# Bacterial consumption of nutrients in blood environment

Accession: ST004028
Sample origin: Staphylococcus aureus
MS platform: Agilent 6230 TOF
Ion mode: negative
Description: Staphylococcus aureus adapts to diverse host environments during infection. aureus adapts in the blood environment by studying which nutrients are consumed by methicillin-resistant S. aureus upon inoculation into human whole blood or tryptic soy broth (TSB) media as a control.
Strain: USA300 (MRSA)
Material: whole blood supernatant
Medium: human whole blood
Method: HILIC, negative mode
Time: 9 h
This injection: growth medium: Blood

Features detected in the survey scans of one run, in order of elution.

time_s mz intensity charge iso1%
245 901.508 5.9e3 - -
246 878.531 2.3e4 1 51
246 633.324 2.2e4 1 46
246 884.518 1.6e4 1 57
246 936.490 1.1e4 - -
246 876.503 1.0e4 1 61
246 356.892 9.8e3 - -
246 946.513 7.8e3 - -
246 379.156 6.7e3 - -
246 550.174 6.6e3 - -
246 489.123 6.4e3 - -
247 894.546 2.7e4 1 58
247 162.838 2.1e4 - -
247 223.949 1.7e4 - -
247 204.976 1.1e4 - -
247 874.494 1.0e4 - -
247 962.524 9.6e3 1 83
247 218.961 8.3e3 - -
247 954.512 6.9e3 - -
248 235.963 1.5e4 - -
249 549.166 2.3e4 - -
249 258.916 1.8e4 - -
249 541.137 1.1e4 - -
249 202.099 9.5e3 - -
249 189.005 8.6e3 - -
249 503.148 6.9e3 - -
249 223.049 6.9e3 - -
250 238.923 1.7e4 - -
250 174.971 9.6e3 - -
250 162.964 6.6e3 - -
251 617.154 7.4e3 - -
252 252.016 9.2e3 - -
252 952.505 8.5e3 - -
252 248.036 8.3e3 - -
252 318.923 7.5e3 - -
252 855.592 7.2e3 - -
252 243.035 7.1e3 - -
253 800.542 1.3e4 1 58
253 886.526 1.1e4 - -
253 245.022 9.9e3 - -
253 327.181 9.9e3 - -
254 278.114 1.6e4 - -
254 845.558 7.3e3 1 58
254 273.052 6.9e3 - -
254 1023.492 6.8e3 - -
255 222.050 3.0e4 - -
255 158.990 2.6e4 - -
255 880.549 8.7e3 1 47
255 277.908 7.9e3 - -
256 348.168 1.9e4 - -
256 819.543 1.8e4 1 73
256 896.559 1.4e4 1 48
256 259.042 8.2e3 - -
256 318.919 7.0e3 - -
256 207.009 6.8e3 - -
256 572.118 6.4e3 - -
256 964.542 5.9e3 - -
257 256.928 1.7e4 - -
257 356.898 1.1e4 - -
257 887.533 6.8e3 - -
258 1022.498 1.1e4 - -
258 409.156 6.7e3 - -
258 374.886 6.5e3 - -
259 159.064 1.1e4 - -
259 862.520 8.2e3 - -
259 375.186 7.9e3 - -
259 279.077 7.9e3 - -
259 284.961 7.9e3 - -
259 912.508 7.2e3 1 63
259 257.045 6.5e3 - -
260 854.567 1.9e4 1 52
260 224.046 1.2e4 - -
260 204.976 9.7e3 - -
260 939.532 7.6e3 - -
260 260.912 7.2e3 - -
260 503.153 6.7e3 - -
261 282.999 2.1e4 - -
261 922.542 6.6e3 - -
262 89.024 2.2e4 - -
262 256.933 1.7e4 - -
262 270.948 1.3e4 - -
263 870.547 3.2e4 1 55
263 229.997 2.1e4 - -
263 132.012 2.1e4 - -
263 860.517 1.6e4 1 54
263 231.988 1.3e4 - -
263 148.968 1.1e4 - -
263 350.162 8.4e3 - -
263 202.103 8.3e3 - -
263 174.970 8.3e3 - -
263 231.015 6.1e3 - -
264 190.068 1.1e4 - -
264 279.081 7.9e3 - -
264 243.038 7.6e3 - -
264 338.903 7.2e3 - -
264 259.041 7.0e3 - -
265 938.530 1.3e4 - -
266 358.196 1.1e4 - -
266 928.507 1.0e4 1 54
266 157.976 7.5e3 - -
266 1006.519 6.2e3 - -
267 356.903 1.1e4 - -
267 1037.996 1.0e4 - -
267 189.004 8.3e3 - -
267 962.533 7.9e3 - -
267 1023.492 6.5e3 - -
267 173.047 6.2e3 - -
268 293.922 1.9e4 - -
268 302.068 1.2e4 - -
268 339.037 8.2e3 - -
268 350.912 6.5e3 - -
269 329.082 8.6e3 - -
270 289.136 6.6e3 - -
270 565.321 6.3e3 - -
270 393.170 6.3e3 - -
271 99.970 1.1e4 - -
271 171.059 9.2e3 - -
271 379.151 6.0e3 - -
272 300.065 2.3e4 - -
272 356.909 1.3e4 - -
272 1116.459 1.2e4 1 73
272 88.004 9.5e3 - -
272 351.055 7.9e3 - -
272 236.015 7.6e3 - -
273 102.957 3.2e4 - -
273 1094.474 1.7e4 1 60
273 282.997 1.6e4 - -
273 242.042 1.0e4 - -
273 1138.439 7.7e3 1 63
273 284.968 7.2e3 - -
275 101.967 6.9e3 - -
275 362.955 6.8e3 - -
275 245.032 6.3e3 - -
275 162.963 6.3e3 - -
276 136.883 3.1e4 - -
276 295.904 7.2e3 - -
277 187.009 1.1e4 - -
277 267.115 6.7e3 - -
277 277.913 6.5e3 - -
277 157.979 6.4e3 - -
277 268.907 6.2e3 - -
278 121.943 1.2e4 - -
278 285.050 6.2e3 - -
278 379.155 6.1e3 - -
279 830.585 1.3e4 - -
279 461.212 8.2e3 - -
279 852.552 7.5e3 - -
279 172.945 7.3e3 - -
279 316.942 7.1e3 - -
280 336.926 3.0e4 - -
280 273.951 2.9e4 - -
280 275.943 2.1e4 - -
280 256.939 1.8e4 - -
280 160.960 1.5e4 - -
280 186.003 1.4e4 - -
280 104.954 1.2e4 - -
280 338.913 8.0e3 - -
280 374.899 7.8e3 - -
280 137.001 7.1e3 - -
281 136.880 2.7e4 - -
281 229.998 1.4e4 - -
281 223.045 1.2e4 - -
281 147.972 9.6e3 - -
281 432.893 8.8e3 - -
281 231.987 8.1e3 - -
281 872.557 8.1e3 1 47
282 217.022 1.1e4 - -
282 189.001 7.3e3 - -
282 268.904 6.7e3 - -
283 338.918 1.0e4 - -
283 805.573 9.4e3 - -
283 337.928 6.6e3 - -
284 187.006 8.8e3 - -
285 334.931 1.5e4 - -
286 665.213 3.3e4 1 31
286 769.177 2.4e4 1 28
286 847.193 1.6e4 1 42
286 519.163 7.0e3 - -
287 804.568 2.5e4 - -
287 763.188 1.7e4 - -
287 728.209 1.2e4 - -
287 837.165 1.2e4 - -
287 759.149 1.2e4 1 32
287 243.033 1.0e4 - -
288 356.913 1.4e4 - -
288 252.016 1.2e4 - -
288 133.948 7.9e3 - -
290 355.918 1.4e4 - -
290 296.895 1.1e4 - -
290 798.249 8.0e3 - -
290 378.102 8.0e3 - -
290 889.587 7.5e3 - -
291 238.932 1.4e4 - -
291 195.023 1.3e4 - -
291 189.990 1.1e4 - -
291 225.010 9.8e3 - -
291 423.140 6.0e3 - -
292 267.010 2.2e4 - -
292 200.025 1.9e4 - -
292 308.097 1.2e4 - -
292 230.006 1.1e4 - -
292 539.137 8.3e3 - -
292 320.917 8.2e3 - -
292 257.047 8.1e3 - -
292 350.149 6.4e3 - -
293 263.070 2.3e4 - -
293 297.019 1.6e4 - -
293 326.120 1.3e4 - -
293 268.012 1.2e4 - -
293 255.043 9.1e3 - -
293 232.055 8.4e3 - -
293 338.913 7.1e3 - -
293 260.911 6.5e3 - -
293 541.138 6.4e3 - -
293 267.111 6.4e3 - -
293 363.109 6.1e3 - -
293 310.097 6.1e3 - -
293 219.063 6.0e3 - -
294 270.054 1.2e4 - -
294 240.938 1.0e4 - -
294 1038.000 8.6e3 - -
294 369.061 7.6e3 - -
294 90.130 7.6e3 - -
294 215.925 6.9e3 - -
294 362.963 6.7e3 - -
294 379.149 6.2e3 - -
295 192.028 6.9e3 - -
295 224.042 6.7e3 - -
296 369.920 1.2e4 - -
296 375.185 1.1e4 - -
296 174.982 1.1e4 - -
296 242.041 1.1e4 - -
296 346.076 1.0e4 - -
296 265.049 1.0e4 - -
296 286.138 8.4e3 - -
296 210.072 7.9e3 - -
296 430.896 6.1e3 - -
297 362.101 2.8e4 - -
297 235.957 2.5e4 - -
297 281.026 2.5e4 - -
297 248.050 2.0e4 - -
297 216.036 1.9e4 - -
297 239.055 1.4e4 - -
297 287.048 1.4e4 - -
297 326.116 1.2e4 - -
297 88.039 1.0e4 - -
297 383.126 1.0e4 - -
297 299.929 9.4e3 - -
297 373.096 8.4e3 - -
297 195.935 8.0e3 - -
297 268.903 7.6e3 - -
297 308.004 6.6e3 - -
297 362.970 6.3e3 - -
297 349.166 6.0e3 - -
298 147.043 2.3e4 - -
298 1021.592 1.1e4 - -
298 299.051 1.1e4 - -
298 259.125 9.0e3 - -
298 349.090 8.7e3 - -
298 245.109 7.8e3 - -
298 1094.477 6.6e3 - -
298 396.144 6.2e3 - -
299 266.078 2.9e4 - -
299 314.099 2.8e4 - -
299 301.068 2.5e4 - -
299 461.214 2.3e4 - -
299 389.124 1.7e4 - -
299 343.107 1.1e4 - -
299 204.002 1.0e4 - -
299 203.070 8.9e3 - -
299 401.111 8.6e3 - -
299 1049.719 8.5e3 - -
299 455.248 8.3e3 - -
299 315.093 8.1e3 - -
299 157.975 8.0e3 - -
299 180.840 7.8e3 - -
299 174.075 7.7e3 - -
299 412.159 7.5e3 - -
299 253.051 7.4e3 - -
299 117.018 7.4e3 - -
299 235.088 7.0e3 - -
299 553.160 6.3e3 - -
300 425.237 2.5e4 - -
300 360.987 2.4e4 - -
300 231.022 2.4e4 - -
300 261.073 2.4e4 - -
300 214.029 1.8e4 - -
300 539.232 1.8e4 - -
300 392.120 1.7e4 - -
300 407.153 1.5e4 - -
300 269.045 1.3e4 - -
300 440.121 1.2e4 - -
300 278.121 1.1e4 - -
300 231.092 8.3e3 - -
300 229.117 8.3e3 - -
300 379.156 7.7e3 - -
300 512.269 7.5e3 - -
300 171.063 7.2e3 - -
301 275.085 1.9e4 - -
301 180.063 1.3e4 - -
301 271.954 9.2e3 - -
301 332.926 8.3e3 - -
301 288.060 6.5e3 - -
301 247.967 6.3e3 - -
302 183.039 3.0e4 - -
302 178.942 2.5e4 - -
302 254.960 2.4e4 - -
302 170.944 2.2e4 - -
302 318.113 2.0e4 - -
302 230.013 1.8e4 - -
302 265.042 1.6e4 - -
302 103.976 1.4e4 - -
302 153.973 1.4e4 - -
302 263.997 1.1e4 - -
302 409.243 8.5e3 - -
302 118.924 7.9e3 - -
302 266.934 6.4e3 - -
303 220.959 3.0e4 - -
303 224.950 2.9e4 - -
303 316.041 2.4e4 - -
303 262.055 2.3e4 - -
303 246.025 2.1e4 - -
303 339.058 1.7e4 - -
303 257.058 1.7e4 - -
303 271.067 1.5e4 - -
303 517.255 1.4e4 - -
303 118.050 1.4e4 - -
303 175.047 1.3e4 - -
303 545.280 1.1e4 - -
303 316.094 1.1e4 - -
303 629.380 9.6e3 1 59
303 412.125 7.3e3 - -
303 757.414 7.2e3 - -
304 164.070 2.8e4 - -
304 158.982 2.3e4 - -
304 295.052 2.2e4 - -
304 160.954 2.2e4 - -
304 230.016 1.8e4 - -
304 202.968 1.3e4 - -
304 210.076 1.2e4 - -
304 256.956 1.2e4 - -
304 624.411 1.2e4 1 61
304 459.218 1.1e4 - -
304 172.950 1.1e4 - -
304 384.029 1.0e4 - -
304 174.960 1.0e4 - -
304 864.560 9.6e3 - -
304 407.048 9.1e3 - -
304 865.550 9.0e3 - -
304 371.991 6.2e3 - -
304 852.561 6.0e3 - -
305 677.543 2.1e4 1 46
305 176.045 1.6e4 - -
305 254.027 1.3e4 - -
305 608.377 9.8e3 1 59
305 1053.621 9.5e3 1 69
305 340.072 8.4e3 - -
305 543.021 6.9e3 - -
305 149.042 6.7e3 - -
305 590.419 6.3e3 - -
306 248.046 3.2e4 - -
306 215.020 2.8e4 - -
306 242.101 1.3e4 - -
306 374.906 1.3e4 - -
306 238.930 1.2e4 - -
306 220.069 9.9e3 - -
306 452.016 9.7e3 - -
306 475.032 8.1e3 - -
306 224.058 8.1e3 - -
306 830.574 7.2e3 - -
306 439.979 6.0e3 - -
307 581.525 2.6e4 1 42
307 403.262 2.5e4 1 38
307 251.100 2.2e4 - -
307 177.065 2.0e4 - -
307 701.484 1.6e4 1 27
307 65.999 1.5e4 - -
307 194.054 1.3e4 - -
307 201.048 1.2e4 - -
307 368.038 1.1e4 - -
307 520.004 9.2e3 - -
307 504.008 8.6e3 - -
307 643.414 8.4e3 1 63
307 561.393 8.3e3 - -
307 225.060 8.3e3 - -
307 609.557 7.3e3 - -
307 678.992 6.7e3 - -
308 86.987 1.9e4 - -
308 181.976 1.9e4 - -
308 339.227 1.7e4 - -
308 120.037 1.5e4 - -
308 186.975 1.1e4 - -
308 403.159 9.3e3 - -
308 587.990 9.0e3 - -
308 296.079 7.0e3 - -
308 165.070 6.5e3 - -
309 151.050 2.3e4 - -
309 138.020 1.5e4 - -
309 579.381 9.5e3 1 51
309 1038.009 8.8e3 - -
